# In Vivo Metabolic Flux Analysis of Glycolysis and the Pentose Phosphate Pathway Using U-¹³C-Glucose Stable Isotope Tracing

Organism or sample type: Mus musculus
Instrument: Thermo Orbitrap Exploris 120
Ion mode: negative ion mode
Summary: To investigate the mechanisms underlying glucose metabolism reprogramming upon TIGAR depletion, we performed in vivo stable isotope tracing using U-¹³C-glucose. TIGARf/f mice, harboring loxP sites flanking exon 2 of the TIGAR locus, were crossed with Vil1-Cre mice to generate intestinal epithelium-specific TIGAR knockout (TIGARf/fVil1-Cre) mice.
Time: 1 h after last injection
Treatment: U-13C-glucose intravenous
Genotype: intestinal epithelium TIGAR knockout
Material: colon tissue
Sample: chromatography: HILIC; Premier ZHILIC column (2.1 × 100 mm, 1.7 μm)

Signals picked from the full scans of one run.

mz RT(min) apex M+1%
116.9286 0.03 1.8e6 -
141.0169 0.04 4.2e5 -
117.9287 0.04 2.2e5 -
119.9470 0.05 2.4e5 -
154.9474 0.06 7.4e5 -
134.8947 0.06 2.2e5 -
119.9470 0.07 2.4e5 -
85.0043 0.09 3.4e5 -
119.9470 0.11 2.4e5 -
134.8947 0.11 2.1e5 -
154.9474 0.12 7.7e5 -
141.0170 0.13 4.4e5 -
119.9470 0.13 2.5e5 -
116.9286 0.14 1.8e6 -
117.9287 0.14 2.3e5 -
172.9579 0.14 5.4e5 -
141.0170 0.15 4.7e5 -
85.0043 0.15 4.4e5 -
154.9474 0.16 7.0e5 -
134.8947 0.16 2.2e5 -
116.9286 0.17 1.7e6 -
73.0295 0.19 4.0e5 -
141.0169 0.20 4.4e5 -
172.9579 0.20 5.6e5 -
201.0255 0.21 5.2e5 -
117.9287 0.21 2.0e5 -
154.9474 0.24 7.1e5 -
116.9286 0.26 1.8e6 -
85.0043 0.26 3.6e5 -
117.9287 0.26 2.1e5 -
154.9474 0.28 7.3e5 -
201.0255 0.28 5.8e5 -
117.9287 0.29 2.1e5 -
134.8947 0.29 2.0e5 -
116.9286 0.31 1.7e6 -
201.0255 0.33 5.9e5 -
773.5877 0.33 4.8e5 63
703.5518 0.33 4.6e5 61
85.0043 0.33 3.4e5 -
915.5991 0.33 2.7e5 60
136.8917 0.33 2.6e5 -
701.5364 0.33 2.2e5 -
699.5203 0.33 2.1e5 -
564.3443 0.33 1.5e6 38
661.4390 0.33 1.2e6 60
407.2955 0.33 1.0e6 33
655.4215 0.33 8.2e5 -
585.3287 0.33 5.7e5 41
580.3391 0.33 5.4e5 42
149.0096 0.33 3.4e5 -
224.0279 0.33 3.3e5 -
225.0251 0.33 3.2e5 -
409.3110 0.33 2.9e5 -
461.3635 0.33 2.4e5 -
283.1102 0.33 2.4e5 -
965.4269 0.34 2.0e6 75
443.2475 0.34 1.7e6 -
429.1949 0.34 1.3e6 -
457.2264 0.34 1.1e6 -
168.9894 0.34 7.4e5 -
165.0409 0.34 6.0e5 -
297.0471 0.34 5.3e5 -
375.2418 0.34 4.8e5 -
534.2626 0.34 4.5e5 -
298.1296 0.34 4.3e5 -
93.5008 0.34 3.1e5 -
594.5103 0.34 2.7e5 -
509.3307 0.34 2.1e5 -
96.1675 0.34 1.6e6 -
815.4867 0.34 1.5e6 56
415.3064 0.34 9.7e5 -
839.4866 0.34 8.7e5 -
723.5929 0.34 8.2e5 49
792.4900 0.34 7.6e5 -
822.5372 0.34 7.5e5 -
941.4274 0.34 6.8e5 -
739.5881 0.34 4.0e5 -
93.7248 0.34 3.7e5 -
433.1405 0.34 3.1e5 -
96.3906 0.34 2.7e5 -
339.2329 0.34 2.1e5 -
461.2908 0.34 1.1e6 27
96.2791 0.34 8.5e5 -
413.2908 0.34 6.9e5 -
421.2266 0.34 6.9e5 -
91.0220 0.34 5.4e5 -
798.5378 0.34 4.7e5 -
469.2507 0.34 4.7e5 -
723.4972 0.34 3.5e5 -
91.0581 0.34 3.5e5 -
433.2147 0.34 3.3e5 -
459.2309 0.34 3.3e5 -
96.3915 0.34 3.3e5 -
95.6156 0.34 3.2e5 -
93.6124 0.34 2.3e5 -
367.3579 0.34 2.3e5 -
250.1449 0.35 1.9e6 -
311.2954 0.35 1.0e6 -
233.1547 0.35 1.0e6 -
363.3268 0.35 8.9e5 -
